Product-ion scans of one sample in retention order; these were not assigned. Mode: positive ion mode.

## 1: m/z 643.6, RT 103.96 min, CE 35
strong (>30%): 335.4 336.4
medium (5-30%): 308.3 389.3 402.4 594.3 597.4 607.4 625.5 626.6
weak (<5%): 249.3 306.9 309.2 310.9 333.3 354.8 356.1 370.8 379.4 467.4 495.3 520.6 555.6 559.6 574.8 576.5 611.8 643.5

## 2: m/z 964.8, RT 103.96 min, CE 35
strong (>30%): 309.3 314.1 421.0 438.4 479.1 541.5 564.3 581.4 608.9 620.1 632.8 655.2 668.3 705.5 712.5 829.6 888.5 904.5 915.6 946.5
medium (5-30%): 382.2 549.3 652.5 751.6 844.3 906.0 914.6 964.6

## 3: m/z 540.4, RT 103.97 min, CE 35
strong (>30%): 327.2 522.5 523.1
medium (5-30%): 210.2 270.3 329.2 491.2 495.4 509.3
weak (<5%): 221.1 239.0 252.1 283.3 284.3 288.0 297.2 315.2 333.5 340.3 351.3 384.4 433.2 435.3 452.4 467.1 473.5 498.6 517.4

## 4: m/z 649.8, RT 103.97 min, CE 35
strong (>30%): 593.3 631.4 632.7
medium (5-30%): 252.9 313.2 335.3 355.1 413.4 535.3 537.4 549.5 550.7 557.5 559.6 561.0 562.5 579.3 589.6 591.0 600.3 603.7 613.5 615.3
weak (<5%): 396.5 467.9 494.9 553.8 618.1

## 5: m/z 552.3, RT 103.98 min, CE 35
strong (>30%): 507.3 521.4 533.7 534.6 535.3
medium (5-30%): 251.3 281.3 283.4 295.2 299.3 303.3 309.3 313.2 316.4 331.4 422.2 478.1 485.2 489.4 491.5 494.9 496.1 498.9 502.2 503.1 505.9 510.4 516.4

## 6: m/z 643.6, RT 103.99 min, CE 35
strong (>30%): 335.3 336.4
medium (5-30%): 308.3 309.3 371.0 372.1 513.2 576.4 593.7 625.3 644.0
weak (<5%): 209.2 221.1 297.4 393.1 421.3 494.6 527.4 541.4 557.7 567.5 572.5 578.3 585.5 594.4 597.4 599.6 626.1

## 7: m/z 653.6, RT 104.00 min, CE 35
strong (>30%): 383.2 384.2 569.4 587.2 605.3 623.2 636.4
medium (5-30%): 201.1 205.0 215.2 219.0 229.0 249.2 258.3 266.2 283.5 333.2 341.3 351.0 355.2 369.2 389.4 400.8 401.4 402.4 475.4 619.3 637.3

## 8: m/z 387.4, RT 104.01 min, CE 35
strong (>30%): 134.9
medium (5-30%): 119.0 132.9 151.0 255.3 283.2 356.0 369.2
weak (<5%): 136.9 167.3 182.9 195.1 197.2 198.1 261.3 271.1 275.1 277.5 313.4 329.5 331.1 341.0 351.0 358.9 360.7 370.2 372.3 382.0

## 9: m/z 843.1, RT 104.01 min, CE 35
strong (>30%): 431.8 549.4 571.3 621.4 654.7 675.4 680.3 700.6 727.1 740.6 741.4 744.8 775.7 780.7 785.5 793.0 806.4 824.5 825.1 825.8
medium (5-30%): 426.9 436.4 475.5 513.5 561.6 587.5 757.3 788.9

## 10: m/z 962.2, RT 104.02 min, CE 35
strong (>30%): 417.2 473.3 813.3 912.7 943.3 944.1
medium (5-30%): 333.5 377.2 463.4 481.5 513.3 591.3 622.3 632.9 650.3 682.3 697.3 709.7 758.6 783.5 788.5 807.5 832.0 853.1 894.2 898.4 900.2 961.9

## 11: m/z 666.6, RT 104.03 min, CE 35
strong (>30%): 311.6 600.4 618.4 622.0 636.2 649.0 649.6
medium (5-30%): 223.2 283.2 299.3 337.2 378.9 387.6 406.9 415.2 446.4 450.7 461.4 469.6 535.2 582.6 586.6 593.4 609.5 619.3 624.4 633.3 650.5

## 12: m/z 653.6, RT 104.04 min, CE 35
strong (>30%): 201.0 215.0 355.2 383.2 384.4 401.1 587.4 605.3 623.1 636.6
medium (5-30%): 219.4 229.9 275.2 307.3 317.2 331.2 333.2 356.4 372.4 389.4 390.2 403.3 406.7 559.6 581.0 591.4 601.4 637.3

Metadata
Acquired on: LTQ-FT (Thermo Fisher Scientific)
Run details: a blank or control run
Title: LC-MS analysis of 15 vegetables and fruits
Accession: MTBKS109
